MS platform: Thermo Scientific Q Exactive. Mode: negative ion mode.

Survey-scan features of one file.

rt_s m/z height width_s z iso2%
266 169.087 1.2e5 185 - -
266 305.161 1.1e5 11 - -
266 184.098 8.9e4 15 - -
266 459.327 8.9e4 15 1 -
266 217.108 8.8e4 21 - -
266 333.156 8.7e4 11 - -
266 150.921 8.1e4 9 - -
266 111.045 7.6e4 15 - -
266 241.108 7.2e4 14 - -
266 201.049 6.9e4 9 - -
266 133.992 6.2e4 12 - -
266 183.066 6.1e4 182 - -
266 137.061 5.9e4 11 - -
266 164.984 5.8e4 44 - -
266 261.134 5.1e4 24 - -
266 352.213 4.3e4 9 - -
266 121.073 4.0e4 23 - -
266 321.192 3.6e4 5 - -
266 185.093 3.4e4 11 - -
266 152.919 3.2e4 9 - -
266 99.020 3.2e4 84 - -
266 433.244 3.2e4 8 - -
266 437.239 3.2e4 9 - -
267 134.866 3.6e5 45 - -
267 114.936 2.7e5 28 - -
267 159.887 2.1e5 15 - -
267 215.051 1.3e5 15 - -
267 137.991 6.6e4 15 - -
267 87.020 6.5e4 12 - -
267 303.145 5.0e4 22 - -
267 391.197 3.8e4 14 - -
267 142.997 3.7e4 22 - -
267 120.976 3.4e4 26 - -
267 124.984 3.5e5 16 - -
267 126.012 2.1e5 12 - -
267 361.187 5.7e4 10 - -
267 85.004 4.4e4 27 - -
267 127.015 4.3e4 34 - -
267 120.987 4.0e4 48 - -
267 118.078 4.0e4 16 - -
267 345.192 3.4e4 9 - -
268 116.111 2.2e5 4 - -
268 203.092 1.2e5 22 - -
268 123.057 1.2e5 157 - -
268 289.129 6.5e4 18 - -
268 275.114 5.9e4 18 - -
268 139.076 5.4e4 39 - -
268 168.030 5.2e4 24 - -
268 164.000 4.2e4 76 - -
268 83.050 4.0e4 30 - -
268 140.987 3.8e4 17 - -
268 213.113 3.6e4 2 - -
268 203.056 3.6e4 14 - -
268 196.011 3.4e4 22 - -
268 108.022 3.4e4 66 - -
269 183.037 5.7e4 17 - -
269 389.218 3.1e4 8 - -
269 119.934 5.2e4 19 - -
269 101.981 4.6e4 23 - -
270 148.906 2.2e5 15 - -
270 110.025 6.1e4 31 - -
270 204.970 4.1e4 33 - -
271 140.964 3.2e5 11 - -
272 123.989 5.9e4 24 - -
272 246.003 4.7e4 45 - -
272 153.031 3.4e4 52 - -
273 123.964 1.5e5 15 - -
273 116.033 1.4e5 7 - -
273 514.672 4.0e4 13 - -
273 151.023 3.7e4 21 - -
273 241.156 3.2e4 39 - -
273 83.050 3.2e4 25 - -
274 203.930 3.7e4 38 - -
274 118.970 3.7e4 28 - -
275 269.964 4.3e4 43 - -
275 121.073 3.5e4 17 - -
275 254.982 1.1e5 34 - -
275 143.916 1.0e5 30 - -
275 105.961 6.6e4 162 - -
275 134.895 3.2e4 19 - -
276 158.910 4.3e4 7 - -
277 288.014 8.4e4 43 - -
277 311.975 4.7e4 48 - -
277 167.016 4.0e4 37 - -
278 123.858 4.0e4 11 - -
279 74.024 4.5e4 23 - -
279 525.665 4.5e4 12 2 -
280 328.006 3.2e4 23 - -
280 161.936 3.2e4 42 - -
281 114.936 2.5e5 2 - -
282 141.070 3.4e5 6 - -
283 140.963 3.3e5 13 - -
283 310.091 1.2e5 13 - -
283 223.798 3.4e4 23 - -
283 79.957 2.4e5 8 - -
283 114.936 2.3e5 4 - -
283 148.906 1.6e5 5 - -
283 222.135 1.5e5 7 - -
283 158.910 3.8e4 36 - -
284 146.046 5.4e4 25 - -
284 84.009 5.1e4 163 - -
284 254.015 4.1e4 23 - -
284 302.155 4.0e4 12 - -
284 121.072 3.7e4 22 - -
284 501.665 3.1e4 14 - -
285 168.013 9.9e4 38 - -
285 118.030 4.1e4 120 - -
285 123.947 3.8e4 8 - -
286 204.970 5.0e4 9 - -
286 140.963 2.9e5 10 - -
287 513.665 4.1e4 13 - -
287 128.072 3.2e4 36 - -
288 160.935 2.3e5 60 - -
288 114.936 2.2e5 2 - -
290 141.071 3.1e5 7 - -
290 123.946 4.5e4 49 - -
291 114.936 2.4e5 6 - -
291 148.906 1.4e5 4 - -
292 184.997 4.5e4 5 - -
292 120.988 3.3e4 23 - -
293 136.862 1.4e5 77 - -
293 121.072 3.5e4 6 - -
293 134.916 3.1e4 20 - -
294 185.157 5.8e4 10 - -
294 248.196 4.5e4 13 - -
295 204.970 5.5e4 10 - -
296 182.921 2.1e5 35 - -
296 274.068 6.3e4 35 - -
297 242.052 6.7e4 35 - -
297 247.946 4.5e4 12 - -
297 181.917 3.4e4 39 - -
298 246.056 6.2e4 24 - -
299 148.906 1.4e5 6 - -
299 207.058 3.2e4 33 - -
300 409.103 4.7e4 29 - -
300 116.112 3.1e4 20 - -
300 141.070 2.8e5 3 - -
301 114.936 2.4e5 10 - -
302 148.906 1.6e5 5 - -
302 125.901 9.2e4 5 - -
302 261.067 6.0e4 32 - -
303 121.072 3.7e4 21 - -
303 179.919 6.5e4 43 - -
304 475.133 3.5e4 32 - -
305 243.082 5.6e4 29 - -
306 213.015 6.6e4 40 - -
306 113.989 3.4e4 44 - -
307 148.906 1.9e5 12 - -
307 185.157 9.0e4 18 - -
307 213.150 8.1e4 7 - -
307 248.197 5.6e4 18 - -
307 182.921 2.1e5 5 - -
307 212.068 5.2e4 30 - -
307 285.001 3.3e4 13 - -
308 140.963 3.6e5 11 - -
308 184.995 8.8e4 17 - -
308 210.076 6.0e4 32 - -
309 187.072 7.5e4 11 - -
309 185.158 7.1e4 8 - -
309 156.027 5.6e4 31 - -
309 253.086 5.3e4 32 - -
309 87.027 3.4e4 29 - -
309 90.019 2.8e5 32 - -
309 75.000 7.7e4 30 - -
309 83.049 7.1e4 12 - -
309 134.915 5.4e4 12 - -
309 154.942 3.7e4 8 - -
309 177.040 3.2e4 27 - -
310 154.062 1.9e5 30 - -
310 242.176 1.9e5 10 1 -
310 89.043 1.6e5 30 - -
310 220.049 1.3e5 9 - -
310 117.038 4.4e4 27 - -
310 120.988 3.4e4 12 - -
310 247.068 2.3e5 32 - -
310 289.050 1.0e5 30 - -
310 267.079 8.3e4 30 - -
310 125.945 6.9e4 11 - -
310 115.004 6.4e4 10 - -
310 131.045 6.3e4 29 - -
310 91.031 4.1e4 22 - -
310 173.118 4.0e4 33 - -
310 148.052 3.9e4 24 - -
310 349.082 3.4e4 27 - -
311 103.004 3.7e5 26 - -
311 371.160 2.9e5 24 - -
311 136.052 2.7e5 31 - -
311 211.073 2.4e5 33 - -
311 378.142 1.9e5 9 - -
311 327.100 1.7e5 29 - -
311 143.023 1.5e5 32 - -
311 244.094 1.5e5 24 - -
311 565.229 1.4e5 10 - -
311 195.077 7.8e4 6 - -
311 100.031 7.8e4 26 - -
311 214.833 6.6e4 24 - -
311 377.146 6.3e4 10 - -
311 381.150 5.6e4 9 - -
311 225.027 4.7e4 31 - -
311 222.046 3.6e4 11 - -
311 564.233 3.5e4 6 - -
311 392.141 3.5e4 8 - -
311 393.142 3.2e4 18 - -
311 118.970 1.3e5 11 - -
311 179.056 1.2e5 29 - -
311 250.076 1.1e5 29 - -
311 126.904 7.9e4 22 - -
311 212.835 7.9e4 25 - -
311 373.125 6.9e4 9 - -
311 377.130 5.5e4 21 - -
311 197.808 5.4e4 12 - -
311 86.025 4.5e4 24 - -
311 192.958 4.3e4 8 - -
311 215.033 3.8e4 9 - -
311 195.811 3.5e4 46 - -
311 231.082 3.4e4 23 - -
311 193.062 3.1e4 14 - -
312 184.073 3.3e5 29 - -
312 221.800 1.0e5 24 - -
312 105.019 7.4e4 16 - -
312 267.999 4.8e4 14 - -
312 183.069 3.7e4 13 - -
312 76.012 3.2e4 37 - -
313 187.080 1.1e5 28 - -
313 72.993 6.8e4 33 - -
313 166.062 4.2e4 29 - -
313 485.633 3.9e4 7 - -
313 144.992 3.6e4 52 - -
313 244.974 3.2e4 27 - -
313 158.939 2.5e5 64 - -
313 138.860 1.8e5 43 - -
313 217.108 6.9e4 22 - -
313 223.057 4.4e4 8 - -
313 158.910 4.0e4 7 - -
313 349.187 4.0e4 26 - -
313 77.015 3.8e4 34 - -
313 170.082 3.2e4 34 - -
314 116.035 9.7e4 27 - -
314 84.022 4.3e4 29 - -
314 239.077 3.7e4 29 - -
314 144.030 3.1e4 22 - -
314 233.103 9.2e4 35 - -
314 183.060 8.8e4 29 - -
314 247.102 5.6e4 29 - -
314 158.082 5.4e4 27 - -
314 98.967 5.1e4 24 - -
314 248.198 3.8e4 8 - -
314 172.098 3.5e4 22 - -
314 144.075 3.3e4 26 - -
314 124.899 3.3e4 23 - -
315 128.035 3.5e5 25 - -
315 331.097 4.6e4 13 - -
315 149.046 3.1e4 22 - -
316 96.009 3.6e4 48 - -
316 123.858 8.9e4 22 - -
316 83.001 7.3e4 24 - -
316 125.854 7.0e4 24 - -
316 154.942 3.6e4 8 - -
317 123.858 7.9e4 14 - -
317 83.050 5.1e4 14 - -
317 171.958 2.8e5 64 - -
317 123.947 7.6e4 16 - -
317 125.946 6.1e4 16 - -
317 125.018 4.0e4 12 - -
318 116.935 2.0e5 29 - -
318 232.975 6.9e4 66 - -
318 226.801 6.7e4 28 - -
319 131.035 2.3e5 25 - -
319 87.003 3.2e4 23 - -
319 148.906 1.6e5 3 - -
319 236.971 1.2e5 47 - -
320 173.956 1.3e5 64 - -
320 175.061 1.1e5 27 - -
320 123.946 8.2e4 8 - -
320 140.998 3.7e4 34 - -
320 102.056 5.8e4 23 - -
321 133.014 5.9e4 25 - -
321 148.906 1.6e5 3 - -
321 188.056 9.0e4 24 - -
321 202.029 7.0e4 27 - -
321 137.905 7.0e4 23 - -
321 83.050 3.1e4 19 - -
322 234.976 3.2e5 43 - -
322 224.803 1.5e5 30 - -
322 159.869 1.0e5 60 - -
322 220.996 5.4e4 28 - -
322 244.113 4.8e4 25 - -
322 183.898 4.5e4 18 - -
322 248.973 3.3e4 65 - -
323 203.023 1.6e5 29 - -
323 191.092 5.2e4 26 - -
323 218.006 1.6e5 28 - -
323 283.029 6.3e4 24 - -
323 162.960 5.4e4 14 - -
324 224.023 4.5e4 26 - -
324 103.024 4.0e4 5 - -
324 101.981 3.5e4 15 - -
325 92.975 2.8e5 105 - -
325 127.997 1.1e5 28 - -
325 118.023 6.0e4 24 - -
326 246.981 1.9e5 14 - -
326 148.906 1.9e5 5 - -
326 202.026 1.3e5 30 - -
326 147.030 1.1e5 25 - -
326 263.012 9.6e4 16 - -
326 132.819 5.0e4 24 - -
326 178.815 4.4e4 19 - -
326 225.796 5.8e4 24 - -
326 83.001 4.9e4 11 - -
326 132.982 3.6e4 19 - -
327 181.009 1.3e5 13 - -
327 204.970 1.2e5 14 - -
327 305.023 1.2e5 39 - -
327 223.798 9.9e4 24 - -
327 286.974 8.4e4 12 - -
327 328.984 6.6e4 21 - -
327 163.908 6.0e4 24 - -
327 215.838 5.7e4 21 - -
327 99.047 5.7e4 19 - -
327 345.016 5.2e4 37 - -
327 172.958 5.1e4 15 - -
327 256.996 4.6e4 13 - -
327 228.932 4.5e4 11 - -
327 134.816 4.2e4 8 - -
327 387.026 4.0e4 40 - -
327 381.009 3.9e4 20 - -
327 154.942 3.2e4 2 - -
327 187.905 3.2e4 10 - -
327 198.954 3.2e4 7 - -
327 96.970 2.0e5 24 - -
327 145.014 6.0e4 25 - -
327 270.942 5.8e4 12 - -
327 160.061 3.9e4 24 - -
327 119.947 3.4e4 20 - -
328 143.915 2.7e5 12 - -
328 127.001 2.3e5 96 - -
328 235.974 5.4e4 27 - -
328 134.815 5.2e4 18 - -
328 132.918 4.4e4 13 - -
329 99.926 3.3e5 11 - -
329 299.006 1.2e5 25 - -
329 247.843 5.1e4 16 - -
329 144.916 3.2e4 11 - -
329 157.872 2.4e5 62 - -
329 174.992 2.3e5 27 - -
329 94.972 1.1e5 51 - -
330 165.019 1.1e5 5 - -
330 145.971 4.2e4 11 - -
330 135.030 1.4e5 11 - -
330 184.919 8.8e4 64 - -
330 133.051 7.8e4 26 - -
330 165.040 7.7e4 14 - -
330 262.955 7.1e4 2 - -
330 142.996 4.9e4 13 - -
330 154.943 4.1e4 4 - -
330 220.945 3.6e4 6 - -
331 156.928 3.6e5 3 - -
331 162.940 1.0e5 2 - -
331 144.067 8.0e4 17 - -
331 245.845 6.2e4 12 - -
331 139.020 4.5e4 101 - -
331 236.879 3.5e4 18 - -
331 121.073 3.2e4 14 - -
332 251.097 3.7e5 2 - -
332 156.912 2.0e5 4 - -
332 179.918 1.2e5 3 - -
332 112.923 9.9e4 2 - -
332 158.910 7.3e4 2 - -
332 181.917 6.3e4 2 - -
332 122.061 5.4e4 5 - -
332 158.909 5.0e4 2 - -
332 160.907 3.9e4 6 - -
332 168.030 3.6e4 31 - -
332 474.882 3.6e4 3 - -
332 162.020 3.1e4 20 - -
332 113.061 2.6e5 3 - -
332 105.955 2.3e5 3 - -
332 459.327 1.9e5 3 1 -
332 264.094 1.4e5 2 - -
332 363.203 1.4e5 2 - -
332 305.161 1.3e5 3 - -
332 168.067 1.2e5 2 - -
332 215.051 1.1e5 3 - -
332 224.165 9.7e4 2 - -
332 128.045 7.5e4 21 - -
332 519.347 7.5e4 2 - -
332 95.050 6.5e4 5 - -
332 361.187 6.4e4 2 - -
332 299.150 5.8e4 2 - -
332 152.047 5.2e4 4 - -
332 74.024 4.9e4 21 - -
332 120.988 3.1e4 8 - -
333 140.964 3.8e5 4 - -
333 141.071 3.4e5 2 - -
333 180.957 2.3e5 3 - -
333 130.061 1.9e5 18 - -
333 385.040 1.4e5 2 - -
333 352.030 1.4e5 3 - -
333 182.955 1.0e5 2 - -
333 239.997 1.3e5 11 - -
